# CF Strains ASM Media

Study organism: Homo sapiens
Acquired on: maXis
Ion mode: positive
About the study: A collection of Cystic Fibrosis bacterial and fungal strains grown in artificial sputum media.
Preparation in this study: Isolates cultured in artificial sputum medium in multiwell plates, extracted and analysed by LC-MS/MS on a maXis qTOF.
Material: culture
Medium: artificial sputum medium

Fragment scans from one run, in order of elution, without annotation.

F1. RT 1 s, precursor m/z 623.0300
Large: m/z 477.9894 540.0052 623.0303
Medium: m/z 289.9401 331.9501 351.9587 393.9713 413.9781 415.9719 455.9835 475.9925 478.9864 541.0025 558.0161 559.0237
Small: m/z 103.9874 125.9926 290.9314 353.9569 373.9648 391.9803 493.9948

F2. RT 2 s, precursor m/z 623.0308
Large: m/z 477.9932 540.0050 558.0161 623.0323
Medium: m/z 309.9516 331.9544 351.9554 393.9677 413.9735 415.9719 455.9863 457.9785 475.9910 541.0070
Small: m/z 289.9503 291.9314 329.9551 353.9604 371.9679 373.9687 395.9621 456.0334

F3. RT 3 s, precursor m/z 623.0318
Large: m/z 455.9837 477.9908 540.0049 558.0195 623.0300
Medium: m/z 269.9343 285.9505 289.9445 331.9570 333.9465 351.9615 391.9731 393.9719 395.9633 413.9785 415.9778 457.9867 475.9965 541.0073 542.0099
Small: m/z 373.9635 476.9966

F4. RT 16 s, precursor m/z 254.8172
Large: m/z 195.1124
Medium: m/z 125.0718 167.1176 197.1273
Small: m/z 86.0995 88.0226 119.0387 126.0734 129.1023 137.0481 143.0835 148.0769 166.1392 194.1303 196.1148 196.8772 216.0287 219.0781 223.1491 237.1331

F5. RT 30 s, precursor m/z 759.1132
Large: m/z 622.0295
Medium: m/z 121.0642 138.0927 623.0283
Small: m/z 210.0512 605.1556

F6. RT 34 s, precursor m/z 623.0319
Large: m/z 477.9906 540.0080 558.0163 623.0333
Medium: m/z 125.9908 174.0431 290.9303 331.9581 393.9745 413.9710 415.9742 455.9836 475.9908
Small: m/z 248.9134 269.9397 351.9533 354.9399 373.9612 476.9898 478.9832 541.0059 602.0268

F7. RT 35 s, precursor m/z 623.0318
Large: m/z 393.9724 455.9874 477.9871 540.0068 558.0132 623.0299
Medium: m/z 269.9332 289.9413 290.9267 329.9569 331.9530 351.9554 352.9510 353.9514 413.9775 415.9700 416.9581 457.9836 466.0050 475.9911 478.9903 541.0061

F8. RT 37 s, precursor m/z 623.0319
Large: m/z 455.9882 475.9933 477.9892 540.0059 558.0175 623.0318
Medium: m/z 125.9920 289.9457 331.9559 353.9600 393.9753 411.9741 413.9745 415.9715 478.9941 541.0091
Small: m/z 185.9524 269.9330 274.9302 329.9566 349.9664 371.9578

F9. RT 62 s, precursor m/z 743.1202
Large: m/z 622.0291
Medium: m/z 122.0963 123.0999 282.0675 411.9337 438.1262 484.8544 543.9269 547.0561 549.8959 552.1637 621.9067 623.0273 648.0479 685.6974
Small: m/z 105.0668 453.9868 471.0221 499.6596 523.0236 558.0179 618.8517

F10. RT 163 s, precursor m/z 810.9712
Large: m/z 170.0813 188.0911 204.0847 608.2287
Medium: m/z 101.9203 138.0549 139.0836 189.0958 189.2265 218.0655 387.1302 421.1494 422.1420 609.2434 627.7502
Small: m/z 126.0586 168.0719 171.0941 366.1313 405.1493 425.1586 629.2253

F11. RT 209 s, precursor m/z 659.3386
Large: m/z 217.1331 245.1151 246.1143 489.2353
Medium: m/z 102.0588 202.0846 244.1228 245.1609 255.0953 268.1636 316.1633 339.1692 387.2358 392.1808 490.2392 554.2396 560.2902 561.2792
Small: m/z 120.0860 129.1089 140.0205 331.9594

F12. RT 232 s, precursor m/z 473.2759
Large: m/z 217.1352 229.1530
Medium: m/z 95.0387 112.1088 112.9945 128.0022 131.0677 132.0778 171.0734 181.0585 181.1094 183.1482 186.0949 188.0498 212.1338 216.8881 245.1206 251.1202 279.1656 288.1125 354.2180 373.2019

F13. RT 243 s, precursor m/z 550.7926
Large: m/z 230.1114 365.2162
Medium: m/z 136.0784 156.0820 183.1479 213.0857 217.1309 235.1404 236.1476 305.1637 314.1851 323.0485 337.2189 338.2226 362.8594 399.2081 419.6875 463.2752
Small: m/z 252.1376 253.1352 283.1467 471.9928

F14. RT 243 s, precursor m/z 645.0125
Large: m/z 77.9355 136.0780 195.1121 213.1161 231.1161 255.1491 285.2009 296.1403 328.1611 341.2139 370.2847 384.7797 445.6808 503.9785 505.2065 510.2590 517.2970 539.7203 566.3503 601.1671 629.2993 645.0137

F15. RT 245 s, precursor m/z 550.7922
Large: m/z 230.1128
Medium: m/z 213.0836 231.1153 235.1468 245.1288 337.2284 365.2210
Small: m/z 86.1063 116.0692 138.0982 144.0644 159.0840 197.1276 229.1500 244.1350 245.1704 252.1308 326.8972 332.1909 360.2024 484.2995 512.2831

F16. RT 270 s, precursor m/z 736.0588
Large: m/z 644.0115
Medium: m/z 173.1335 217.1107 223.1092 228.1463 262.7077 300.1291 358.9966 507.2643 542.2779 559.1223 645.0147 645.9984 647.7648
Small: m/z 115.0408 374.1280 548.0192 548.8105 583.3273 636.3611 643.8598 696.9663

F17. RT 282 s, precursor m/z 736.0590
Large: m/z 644.0110 645.0076
Medium: m/z 115.0385 185.1740 244.9465 287.7851 313.2523 316.3950 345.7169
Small: m/z 183.1077 328.8338 377.0132 469.0654 489.0786 532.2056 536.8935 598.8449 602.8405 605.7529 682.2609 698.2994 727.8219

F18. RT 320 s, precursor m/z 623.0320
Large: m/z 477.9886 540.0060 623.0315
Medium: m/z 289.9395 331.9524 351.9600 393.9674 415.9724 455.9838 475.9874 541.0040 558.0144 602.0205
Small: m/z 245.9329 269.9466 274.9354 332.9524 334.9432 373.9603 413.9744 457.9793 478.9724

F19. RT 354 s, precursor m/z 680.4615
Large: m/z 680.4641
Medium: m/z 158.0251 179.9312 258.9511 293.1478 308.7509 372.7406 376.8507 394.7318 402.0919 419.2437 437.2066 441.1140 453.1904 463.1040 476.9158 515.0523 539.0969 551.7287 583.2783 621.0287 622.3124

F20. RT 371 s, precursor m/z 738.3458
Large: m/z 437.1926 438.1956
Medium: m/z 644.0072
Small: m/z 133.9507 185.0657 204.0875 228.9755 246.0084 263.1619 277.1359 304.6848 309.1318 322.2201 324.1425 325.1536 356.2782 409.9829 439.1919 517.0439 526.8807 565.0692 735.5806

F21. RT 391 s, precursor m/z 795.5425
Large: m/z 795.5433
Medium: m/z 151.0106 173.1334 212.0179 325.1780 337.0893 361.2333 373.1902 428.9747 449.2090 452.1715 472.1184 477.1507 500.0284 510.2459 651.0621 737.0590 754.9977 776.1121
Small: m/z 117.0901 436.1851 475.0341

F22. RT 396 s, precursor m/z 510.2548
Large: m/z 449.2026 450.2092
Medium: m/z 98.9856 124.9358 140.0651 142.9500 147.1201 167.9790 185.9938 256.0804 335.2304 337.2826 416.1847 497.8126 510.2541
Small: m/z 130.0976 237.0742 272.2653 377.0284 443.1875 468.2089 475.2116

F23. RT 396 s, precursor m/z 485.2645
Large: m/z 445.2328
Medium: m/z 325.2729 427.2196
Small: m/z 120.9667 123.0822 145.9981 157.2066 164.0086 164.9386 168.9789 195.0023 224.1017 227.1473 228.9815 365.2602 424.1833 426.4134 445.4408 446.2311 461.1866 462.1945 482.2841

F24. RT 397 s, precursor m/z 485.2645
Large: m/z 445.2306
Medium: m/z 445.2851 446.2328
Small: m/z 120.9678 146.0000 195.0029 269.1212 301.0938 319.2370 325.2739 327.2028 365.3137 371.1614 392.3108 427.2191 434.2815 437.2401 439.6960 442.1922 461.1871 467.3275 471.2592

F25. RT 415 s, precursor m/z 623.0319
Large: m/z 477.9909 540.0065 558.0136 623.0325
Medium: m/z 204.9761 283.0179 289.9428 331.9539 352.9540 353.9514 393.9763 413.9760 415.9698 455.9901 475.9910 478.9891 541.0073 559.0262
Small: m/z 245.9384 269.9300 329.9548 433.9834

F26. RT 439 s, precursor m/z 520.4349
Large: m/z 242.2852 243.2896
Medium: m/z 184.0727
Small: m/z 124.9989 139.1118 149.0263 217.1076 239.0864 239.1632 253.0642 253.1180 279.0509 321.2932 330.4109 360.8367 372.7755 386.3569 417.2277 429.0529 475.1857 477.2332 498.0744

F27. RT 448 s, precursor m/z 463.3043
Large: m/z 463.3038
Medium: m/z 156.0771 171.0593 184.0719 243.1111 287.1312 289.1523 337.1548 367.7760 402.3672
Small: m/z 111.0378 134.9996 155.0630 199.0862 206.0144 265.0518 267.0978 276.9197 320.3140 377.1983 414.3051 461.6552

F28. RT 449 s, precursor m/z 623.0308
Large: m/z 477.9893 540.0046 623.0331
Medium: m/z 393.9761 415.9640 455.9827 475.9861 558.0208
Small: m/z 157.1217 184.0706 245.9832 287.9479 289.9425 331.9540 332.9338 411.9843 473.9942 478.0494 479.9941 494.0105 541.9971 581.0670

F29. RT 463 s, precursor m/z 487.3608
Large: m/z 487.3597
Medium: m/z 107.0833 115.0703 136.0495 148.0401 154.0744 164.9206 206.0913 273.1514 290.1603 298.8625 330.2769 430.3257 437.3478 454.2700 485.3703
Small: m/z 124.1142 141.0666 184.0852 203.1568 368.9431 446.3019

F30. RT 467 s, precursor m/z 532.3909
Large: m/z 84.0801 125.1151 173.0680 179.1137 225.9924 227.1174 239.1263 242.2905 264.2595 375.1318 384.2303 402.7980 427.4403 458.4447 470.4051 499.2507 529.6542 530.3452 532.3876
Medium: m/z 247.0478 355.2210 449.1963

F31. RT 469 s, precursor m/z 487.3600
Large: m/z 487.3576
Medium: m/z 119.0863 123.1178 163.0501 168.0915 185.0066 239.1360 344.2185 376.2654 443.2973 485.3498
Small: m/z 184.0696 197.1448 204.0395 233.0669 257.2560 259.1246 279.1643 283.0939 285.2217 306.9032 377.3149

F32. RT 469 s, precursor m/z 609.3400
Large: m/z 467.3739 609.3389
Medium: m/z 156.1097 208.0570
Small: m/z 87.0183 123.1222 142.9384 143.1262 149.0144 262.1090 311.2542 334.1256 340.3202 437.1454 468.3705 469.3891 478.3333 497.5830 503.5381 510.3770 557.1973 573.2273

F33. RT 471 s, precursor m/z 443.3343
Large: m/z 443.3331
Medium: m/z 283.2581 284.2053 340.3189 424.3213
Small: m/z 102.0910 144.0862 147.1059 158.0655 161.1329 164.9313 167.1161 186.0951 229.0542 231.1196 283.3280 301.2841 314.8451 321.2438 338.2258 341.3205 440.4032

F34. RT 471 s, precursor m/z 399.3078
Large: m/z 399.3098
Medium: m/z 102.0951 127.0796 127.1110 180.1397 183.0945 184.0710 219.0542 222.0150 223.1954 224.1587 249.8399 250.2517 264.2632 265.2691 343.2270 352.7831 368.0970
Small: m/z 234.8791 243.0620 247.9364 265.9495

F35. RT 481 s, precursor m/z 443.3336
Large: m/z 443.3326
Medium: m/z 102.0889 107.0854 109.1025 180.9113 184.0761 198.8648 260.1129 267.2214 332.2165 340.3211 342.3322 379.3094 382.9806 441.2397
Small: m/z 184.9847 251.9586 297.3048 333.0467 367.3150 396.3254 424.3227

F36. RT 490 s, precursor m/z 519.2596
Large: m/z 519.2573
Medium: m/z 95.0444 225.1115 235.1284 251.0530 307.1072 309.1282 363.1662 401.1239 412.3004 479.3195 512.6870 517.3861
Small: m/z 153.0767 253.0513 325.2745 327.3429 350.9812 364.1707 373.8314 389.2495 461.0060

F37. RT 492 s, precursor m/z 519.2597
Large: m/z 519.2618
Medium: m/z 307.1123 363.1701
Small: m/z 152.9907 178.0803 251.0474 253.9123 265.2524 277.0620 287.2423 333.7725 364.1712 364.2240 370.2657 395.1823 418.2554 420.2414 427.3169 430.3425 434.9901 475.2939 502.4893

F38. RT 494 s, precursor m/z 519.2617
Large: m/z 519.2639
Medium: m/z 109.1025 123.1352 138.0445 184.0800 251.0461 307.1098 324.1787 363.1735 364.1778
Small: m/z 137.0956 188.0715 233.0362 264.2660 291.0688 300.2563 365.1770 402.8141 419.2257 468.4628 503.6978 517.4330

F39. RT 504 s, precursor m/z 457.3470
Large: m/z 457.3454
Medium: m/z 117.0577 138.0888 144.0862 162.0815 170.0865 171.1745 189.0349 253.0956 269.0929 272.2554 283.1869 296.1916 331.2170 379.2664 403.2089 411.3162 413.6538
Small: m/z 197.0774 200.0718 382.3517 455.2070

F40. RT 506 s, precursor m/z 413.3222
Large: m/z 413.3219
Medium: m/z 123.0403 124.9994 140.1429 148.0885 152.0897 184.0706 264.2715 277.2836 281.2233 283.2571 283.3006 311.1797 353.2305
Small: m/z 124.9150 166.0638 206.9255 239.2368 295.2038 328.2318 353.2641 374.2736

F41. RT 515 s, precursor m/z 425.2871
Large: m/z 326.3063 425.2870
Medium: m/z 96.0899 99.0468 119.1033 121.0987 128.0762 130.0612 149.0237 154.9813 167.0874 184.0772 244.1411 245.0924 270.2272 280.2939 285.2444 369.3595 405.3310
Small: m/z 217.9424 282.2408 422.4121

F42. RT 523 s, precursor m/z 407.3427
Large: m/z 184.0715 407.3415
Medium: m/z 87.0997 98.9876 109.1108 121.1054 125.0008 217.0109 251.9743 264.2681 289.1760 405.3153
Small: m/z 86.1008 122.0720 123.0227 148.1297 182.0893 195.0990 265.2759 283.2672 336.6550 337.1768

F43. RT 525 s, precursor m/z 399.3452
Large: m/z 86.0934 95.0895 100.0763 115.9592 117.0728 119.0840 131.0903 151.1448 152.0651 157.0546 168.0060 184.0724 184.0988 189.0185 264.2682 265.2685 296.3148 332.2886 379.3167 383.3304 397.1446 397.2975

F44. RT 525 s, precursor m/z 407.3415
Large: m/z 407.3409
Medium: m/z 182.0825 184.0731 264.2664 265.2722
Small: m/z 139.0623 156.9749 157.0745 165.0050 167.0335 185.0780 195.1183 209.1131 210.1175 233.1514 264.3144 275.0044 319.2120 345.9274 350.2555 392.3540 405.3633

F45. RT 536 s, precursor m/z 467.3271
Large: m/z 199.0526
Medium: m/z 101.0591 124.0700 126.0764 137.0700 152.1388 168.1453 183.0529 202.1072 207.1144 248.0925 291.2624 311.3062 324.2602 337.2608 342.2843 368.3481 394.0179 401.2715 424.0769 465.2948 465.3427

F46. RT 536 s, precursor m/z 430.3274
Large: m/z 120.0821
Medium: m/z 77.0379 93.0684 106.0839 117.1352 121.0822 131.0494 133.9254 135.1151 135.9257 149.0578 159.0314 161.9905 166.0872 167.0875 181.9824 202.1043 268.2947 344.1551 385.3260 427.3499
Small: m/z 158.9966

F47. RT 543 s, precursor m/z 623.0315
Large: m/z 264.2670 540.0045 623.0302
Medium: m/z 184.0703 252.2655 265.2702 291.9379 331.9602 393.9710 413.9741 415.9816 477.9886 558.0152
Small: m/z 85.1020 245.9365 351.9594 352.9447 455.9817 459.0062 476.0043 536.3586 541.0108

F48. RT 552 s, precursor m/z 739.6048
Large: m/z 184.0726 381.2970
Medium: m/z 185.0760 186.0767 382.3044 577.5193 599.5042 603.5334 697.4769 736.4705
Small: m/z 125.1595 164.0087 176.9995 247.2445 385.2281 450.0221 600.4932 683.4884 704.5322 735.5698 736.5724 737.4928

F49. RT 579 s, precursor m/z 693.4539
Large: m/z 505.3420 693.4539
Medium: m/z 137.0468 184.0767 186.0853 189.1034 204.0846 205.0911 267.1271 299.3511 311.2957 314.2735 338.1485 420.1971 437.2049 437.3068 453.3389 493.1932 511.4545 691.4315 691.4664 691.5118

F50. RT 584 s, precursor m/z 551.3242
Large: m/z 551.3254
Medium: m/z 236.1281
Small: m/z 95.0483 95.0851 107.0833 109.0942 119.0903 131.0971 137.0983 145.1041 191.1095 221.1323 236.1688 298.3439 305.1672 318.9954 377.1828 422.2367 446.4912 474.2816 507.3491 514.1912

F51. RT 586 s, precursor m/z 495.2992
Large: m/z 495.2960
Medium: m/z 83.0861 161.1315 184.8902 193.0492 211.9861 264.2697 269.3019 277.1780 296.2570 340.3271 363.1705 382.3081 437.6978 493.5417
Small: m/z 185.0737 283.7997 355.2850 379.0656 451.3521 478.3502 491.4556

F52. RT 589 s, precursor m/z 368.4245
Large: m/z 368.4230
Medium: m/z 81.0708 86.0952 131.0845 166.0638 167.1671 184.0757 185.0764 202.0364 202.0946 264.2631 265.1844 282.2676 324.3216 366.3112
Small: m/z 119.8790 145.0873 169.0951 183.1829 223.2246 268.2587 366.3477

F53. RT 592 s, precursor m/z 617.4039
Large: m/z 87.0461 97.0473 144.0790 157.1220 167.1443 214.1190 226.1034 233.1706 264.2678 265.2788 279.2008 314.3127 336.1853 363.2845 414.3221 429.2801 519.5521 522.5106 610.3467 615.3978 615.4337 615.5768

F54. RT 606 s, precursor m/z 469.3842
Large: m/z 469.3832
Medium: m/z 106.0471 110.0972 125.1017 214.1506 223.1060 266.2733 287.1783 305.1604 311.2851 312.3071 341.1892 368.3484 369.3521 405.3194 423.3526 439.3292 467.3748
Small: m/z 213.0930 270.2389 283.2539 369.2986

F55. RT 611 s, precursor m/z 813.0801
Large: m/z 175.1324 184.0730
Medium: m/z 101.0750 117.0915 157.1253 186.1231 203.1277 208.0003 233.1729 234.1851 244.1695 273.1877 291.2144 809.5942 810.6033
Small: m/z 127.0771 143.9164 445.2738 549.3270 749.0606 805.0965 810.6866

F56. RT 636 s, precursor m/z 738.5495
Large: m/z 184.0734 738.5466
Medium: m/z 185.0774 368.3500 599.5038 621.5355 735.4511 736.4562
Small: m/z 120.9705 123.1155 147.0649 154.0032 162.0515 200.9758 201.1224 234.0329 341.1860 600.5135 672.8341 683.4772 707.4492 736.5015

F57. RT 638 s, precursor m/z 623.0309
Large: m/z 264.2675 540.0054 623.0332
Medium: m/z 181.0827 206.9773 265.2675 289.9456 331.9526 335.3365 340.3569 393.9702 401.2282 415.9695 457.9986 475.9948 477.9876 541.0042 558.0249 559.0251 590.5368 619.3595 620.3598

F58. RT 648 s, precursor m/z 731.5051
Large: m/z 184.0734 591.5373
Medium: m/z 80.9475 117.0967 133.0827 150.8325 157.1208 158.1254 206.1398 216.1628 235.1655 240.2715 415.3180 589.5420 592.5247 619.5281 661.4512 712.4545 728.4517 728.4873 729.6725 731.5131

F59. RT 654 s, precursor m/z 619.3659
Large: m/z 264.2654 313.1762 540.0073 553.3893 558.0128 617.5956 619.3627
Medium: m/z 86.0638 140.0721 163.9698 263.1940 269.9350 309.9536 314.1779 451.2754 457.9750 477.9919 518.7492 520.5573 559.5262 573.3484 588.7593

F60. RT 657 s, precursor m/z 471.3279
Large: m/z 471.3286
Medium: m/z 95.0830 105.0647 109.1025 111.1196 147.1177 177.1081 184.9765 203.0691 212.0670 243.2104 280.8769 317.1945 421.3672 426.3273 431.3370 445.3580 469.3827
Small: m/z 90.9766 251.0444 286.1317 425.3428
